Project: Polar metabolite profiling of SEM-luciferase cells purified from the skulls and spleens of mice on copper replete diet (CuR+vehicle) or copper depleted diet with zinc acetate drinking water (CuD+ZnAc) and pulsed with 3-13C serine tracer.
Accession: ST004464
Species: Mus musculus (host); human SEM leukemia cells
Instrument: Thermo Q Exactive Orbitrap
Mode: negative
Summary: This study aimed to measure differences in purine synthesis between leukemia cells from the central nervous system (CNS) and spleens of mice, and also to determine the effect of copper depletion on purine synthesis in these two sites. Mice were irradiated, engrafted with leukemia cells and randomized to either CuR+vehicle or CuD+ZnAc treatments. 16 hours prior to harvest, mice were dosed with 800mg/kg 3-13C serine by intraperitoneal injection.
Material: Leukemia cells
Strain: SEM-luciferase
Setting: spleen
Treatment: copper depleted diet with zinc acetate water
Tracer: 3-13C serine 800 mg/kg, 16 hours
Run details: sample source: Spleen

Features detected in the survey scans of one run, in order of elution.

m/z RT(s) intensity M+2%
141.020 379 3.0e6 -
153.020 379 1.9e6 -
180.067 379 1.2e6 -
469.085 379 1.1e6 -
218.036 379 1.0e6 -
260.055 379 8.7e5 -
186.087 379 8.7e5 -
545.113 379 8.4e5 -
475.072 379 8.3e5 -
487.096 379 8.1e5 -
162.041 379 7.3e5 -
297.047 379 7.3e5 -
343.066 379 6.6e5 -
231.052 379 6.5e5 -
206.991 379 6.3e5 -
253.034 379 6.0e5 -
193.036 379 6.0e5 -
100.041 379 5.7e5 -
433.064 379 5.7e5 -
532.121 379 5.2e5 -
276.073 379 4.4e5 -
193.012 379 4.1e5 -
127.040 379 3.6e5 -
679.020 379 3.5e5 -
173.046 379 3.5e5 -
213.041 379 3.3e5 -
155.035 379 3.3e5 -
156.031 379 3.2e5 -
345.084 379 3.0e5 -
373.079 379 2.9e5 -
179.035 379 2.9e5 -
246.006 379 2.4e5 -
453.090 380 2.1e6 -
374.079 380 8.0e5 -
379.979 380 6.0e5 -
279.036 380 3.5e5 -
471.100 380 3.1e5 -
287.059 381 1.4e6 -
335.017 381 1.1e6 -
83.025 381 6.2e5 -
257.996 381 4.9e5 -
149.046 381 4.8e5 -
261.043 381 4.8e5 -
413.072 381 3.3e5 -
244.974 381 3.1e5 -
515.090 381 3.0e5 -
167.035 381 3.0e5 -
474.088 381 2.7e5 -
109.030 381 2.7e5 -
478.104 381 2.3e5 -
295.068 381 2.2e5 -
531.118 383 1.9e6 -
183.030 383 1.0e6 -
212.076 383 1.0e6 -
216.015 383 8.7e5 -
219.015 383 7.1e5 -
143.108 383 6.3e5 -
143.035 383 6.0e5 -
215.020 383 5.7e5 -
457.061 383 5.7e5 -
530.121 383 5.6e5 -
129.031 383 5.5e5 -
114.936 383 5.3e5 -
283.044 383 3.7e5 -
128.010 383 3.6e5 -
129.056 383 3.5e5 -
101.061 383 3.3e5 -
281.029 383 3.0e5 -
113.025 384 1.9e6 -
169.015 384 1.8e6 -
123.902 384 1.2e6 -
225.041 384 9.6e5 -
207.030 384 7.1e5 -
478.089 384 3.9e5 -
367.008 384 3.9e5 -
437.075 384 3.6e5 -
136.994 384 3.4e5 -
493.083 384 2.9e5 -
236.106 384 2.8e5 -
100.012 384 2.6e5 -
394.757 384 2.4e5 -
479.086 385 1.5e6 -
305.052 385 1.1e6 -
401.059 385 9.0e5 -
170.010 385 6.0e5 -
460.901 385 5.8e5 -
182.995 385 5.5e5 -
194.992 385 4.8e5 -
370.060 385 4.7e5 -
405.030 385 3.8e5 -
183.988 385 3.5e5 -
108.004 385 3.0e5 -
157.124 386 1.2e6 -
217.036 386 7.3e5 -
122.025 386 5.5e5 -
241.036 386 4.8e5 -
80.012 386 4.3e5 -
257.996 386 4.3e5 -
139.004 386 4.3e5 -
143.072 386 4.2e5 -
319.021 386 3.9e5 -
115.077 386 3.8e5 -
153.991 386 3.5e5 -
185.046 386 3.4e5 -
130.999 386 3.2e5 -
419.066 386 3.2e5 -
719.039 386 3.1e5 -
161.036 386 3.0e5 -
382.064 386 2.7e5 -
546.116 386 2.7e5 -
170.994 387 1.0e6 -
458.904 387 8.6e5 -
575.109 387 5.8e5 -
235.046 387 5.6e5 -
125.900 387 5.2e5 -
181.015 387 3.8e5 -
159.067 387 3.0e5 -
249.026 387 3.0e5 -
347.027 388 9.0e5 -
260.049 388 6.0e5 -
244.055 388 4.9e5 -
115.040 388 4.4e5 -
191.040 388 3.8e5 -
293.140 388 2.2e5 -
393.069 388 2.0e5 -
127.004 389 2.6e6 -
229.036 389 4.6e5 -
287.965 389 4.0e5 -
219.969 389 4.0e5 -
405.049 389 2.7e5 -
154.985 389 2.6e5 -
283.265 391 3.0e6 -
141.020 391 2.0e6 -
297.884 391 1.8e6 -
293.177 391 1.8e6 -
331.049 391 1.4e6 -
260.988 391 1.3e6 -
242.177 391 1.3e6 -
106.041 391 1.0e6 -
257.031 391 9.9e5 -
408.060 391 9.5e5 -
458.041 391 8.9e5 -
107.992 391 8.8e5 -
172.958 391 8.7e5 -
349.060 391 8.5e5 -
523.076 391 8.0e5 -
265.149 391 7.9e5 -
435.079 391 7.5e5 -
394.945 391 7.1e5 -
171.068 391 6.2e5 -
197.978 391 6.1e5 -
427.056 391 5.8e5 -
269.213 391 5.5e5 -
517.213 391 5.5e5 -
257.971 391 5.3e5 -
213.992 391 5.2e5 -
410.048 391 5.2e5 -
269.132 391 4.6e5 -
503.197 391 4.5e5 -
124.994 391 4.2e5 -
308.991 391 4.0e5 -
451.092 391 4.0e5 -
277.944 391 3.9e5 -
74.025 391 3.8e5 -
233.067 391 3.6e5 -
171.139 391 3.5e5 -
216.979 391 3.3e5 -
427.941 391 3.3e5 -
223.025 391 3.0e5 -
459.060 391 2.9e5 -
139.994 391 2.8e5 -
237.078 391 2.5e5 -
221.155 391 2.5e5 -
212.018 391 2.5e5 -
206.164 391 2.3e5 -
154.981 391 2.2e5 -
91.030 391 1.9e5 -
72.993 392 2.5e6 -
295.886 392 2.1e6 -
100.986 392 9.7e5 -
291.009 392 7.3e5 -
199.991 392 6.9e5 -
221.082 392 6.4e5 -
505.066 392 5.7e5 -
381.032 392 4.8e5 -
172.026 392 4.4e5 -
223.046 392 4.2e5 -
299.881 392 4.1e5 -
145.051 392 3.9e5 -
415.010 392 3.7e5 -
198.005 392 3.4e5 -
135.971 392 3.2e5 -
154.963 392 2.9e5 -
241.218 392 2.8e5 -
387.019 392 2.6e5 -
127.898 392 2.5e5 -
111.995 392 2.3e5 -
335.063 392 2.1e5 -
131.035 393 9.9e5 -
185.987 393 6.4e5 -
244.008 393 4.4e5 -
213.002 393 4.0e5 -
334.999 393 3.1e5 -
549.987 393 3.1e5 -
425.058 394 3.7e5 -
251.998 394 3.5e5 -
290.033 394 2.2e5 -
146.046 394 2.1e5 -
141.020 395 1.3e6 -
391.090 395 4.0e5 -
251.078 395 4.0e5 -
118.015 395 3.1e5 -
343.030 395 2.3e5 -
325.999 396 5.8e5 -
422.005 396 3.0e5 -
377.055 396 2.9e5 -
379.938 396 2.9e5 -
151.997 396 2.1e5 -
224.003 396 1.8e5 -
249.062 398 8.1e5 -
578.932 398 3.1e5 -
102.028 398 2.3e5 -
361.079 399 8.5e5 -
292.032 399 5.7e5 -
88.988 400 9.5e5 -
109.041 400 6.6e5 -
237.125 400 3.3e5 -
175.062 400 2.8e5 -
123.057 400 1.8e5 -
88.004 401 1.1e6 -
152.981 402 1.0e6 -
205.160 402 1.0e6 -
106.041 402 1.0e6 -
379.070 402 6.2e5 -
331.068 402 5.8e5 -
165.020 402 5.2e5 -
377.074 402 2.7e5 -
187.062 402 2.4e5 -
101.036 402 2.1e5 -
88.012 402 1.8e5 -
390.050 403 4.9e5 -
389.074 403 3.1e5 -
160.026 403 2.3e5 -
359.049 403 2.2e5 -
383.101 403 2.1e5 -
212.057 403 2.1e5 -
80.965 405 1.6e6 -
141.019 405 8.9e5 -
227.202 405 5.2e5 -
263.041 405 4.2e5 -
379.090 405 3.3e5 -
397.081 405 2.8e5 -
394.069 405 2.7e5 -
393.050 405 2.4e5 -
96.960 405 1.9e5 -
319.068 405 1.6e5 -
130.015 406 2.8e6 -
167.021 406 1.6e6 -
395.065 406 7.4e5 -
267.073 406 4.5e5 -
163.077 406 3.7e5 -
157.087 406 2.5e5 -
202.044 406 2.5e5 -
157.015 406 2.4e5 -
413.075 406 2.3e5 -
206.164 406 2.2e5 -
111.995 406 2.0e5 -
228.161 406 2.0e5 -
433.081 407 9.8e5 -
356.056 407 7.5e5 -
179.057 407 5.8e5 -
351.075 408 9.9e5 -
201.052 408 3.3e5 -
112.004 408 2.0e5 -
367.070 409 3.1e6 -
305.025 409 6.9e5 -
198.986 409 5.7e5 -
364.058 409 4.9e5 -
495.081 409 4.3e5 -
383.065 409 3.4e5 -
169.008 409 1.7e5 -
362.042 410 1.9e6 -
272.023 410 8.5e5 -
277.038 410 6.8e5 -
173.082 410 6.5e5 -
293.069 410 5.1e5 -
357.069 410 4.4e5 -
108.000 410 4.0e5 -
126.986 410 3.4e5 -
108.992 410 2.8e5 -
376.051 410 2.8e5 -
200.998 410 2.4e5 -
350.079 410 2.2e5 -
336.063 412 2.2e6 -
365.054 412 1.9e6 -
349.015 412 1.5e6 -
366.074 412 9.6e5 -
369.086 412 5.3e5 -
323.080 412 5.1e5 -
316.992 412 4.1e5 -
353.037 412 2.9e5 -
100.012 412 2.7e5 -
154.963 412 2.6e5 -
249.043 413 9.1e5 -
135.024 413 8.4e5 -
359.024 413 5.1e5 -
137.025 413 4.6e5 -
129.092 413 2.8e5 -
182.995 413 2.6e5 -
138.968 413 2.2e5 -
329.073 414 5.0e5 -
136.994 414 4.3e5 -
405.086 414 4.3e5 -
373.064 414 4.3e5 -
449.076 414 3.6e5 -
105.008 414 3.5e5 -
425.095 414 2.9e5 -
398.957 414 2.6e5 -
237.077 414 2.6e5 -
467.087 414 2.3e5 -
244.974 414 1.9e5 -
264.062 414 1.8e5 -
258.024 415 1.2e6 -
85.004 415 6.0e5 -
96.978 415 5.3e5 -
125.901 415 4.7e5 -
226.182 415 3.7e5 -
114.020 415 3.6e5 -
563.950 415 3.2e5 -
135.045 415 2.1e5 -
308.068 416 2.7e6 -
349.040 416 2.1e6 -
353.054 416 2.0e6 -
396.971 416 1.9e6 -
189.022 416 1.6e6 -
135.035 416 1.5e6 -
380.065 416 1.3e6 -
291.054 416 1.2e6 -
338.079 416 1.2e6 -
364.042 416 1.0e6 -
380.053 416 8.6e5 -
362.055 416 8.2e5 -
369.014 416 6.1e5 -
134.988 416 5.8e5 -
245.044 416 4.9e5 -
395.046 416 4.6e5 -
135.020 416 3.4e5 -
171.067 416 3.3e5 -
98.490 416 3.2e5 -
275.003 416 3.2e5 -
281.249 416 3.2e5 -
558.999 416 3.2e5 -
91.717 416 3.0e5 -
88.041 416 2.4e5 -
308.991 416 2.2e5 -
366.058 416 2.2e5 -
263.059 417 1.8e6 -
336.328 417 1.2e6 -
244.028 417 7.7e5 -
377.035 417 7.5e5 -
351.056 417 5.6e5 -
132.031 417 2.7e5 -
129.056 417 2.5e5 -
149.034 417 2.4e5 -
163.080 417 2.0e5 -
157.012 418 2.0e6 -
133.015 418 1.3e6 -
104.007 418 1.1e6 -
322.995 418 8.3e5 -
163.020 418 7.8e5 -
299.063 418 6.4e5 -
342.981 418 5.3e5 -
334.059 418 3.9e5 -
161.046 418 3.3e5 -
229.036 418 3.3e5 -
208.047 418 2.9e5 -
348.056 418 2.4e5 -
102.056 418 2.3e5 -
203.037 418 2.2e5 -
243.031 418 2.2e5 -
213.002 418 2.1e5 -
135.945 420 1.5e6 -
293.050 420 1.3e6 -
341.019 420 1.1e6 -
167.045 420 5.9e5 -
331.029 420 5.8e5 -
315.034 420 5.7e5 -
199.171 420 4.5e5 -
98.025 420 3.4e5 -
171.103 420 3.4e5 -
271.068 420 2.9e5 -
184.961 420 2.8e5 -
398.968 420 2.4e5 -
111.995 420 2.2e5 -
117.020 421 2.3e6 -
137.941 421 5.7e5 -
135.072 421 4.9e5 -
203.057 421 2.3e5 -
163.081 421 2.2e5 -
407.084 421 2.1e5 -
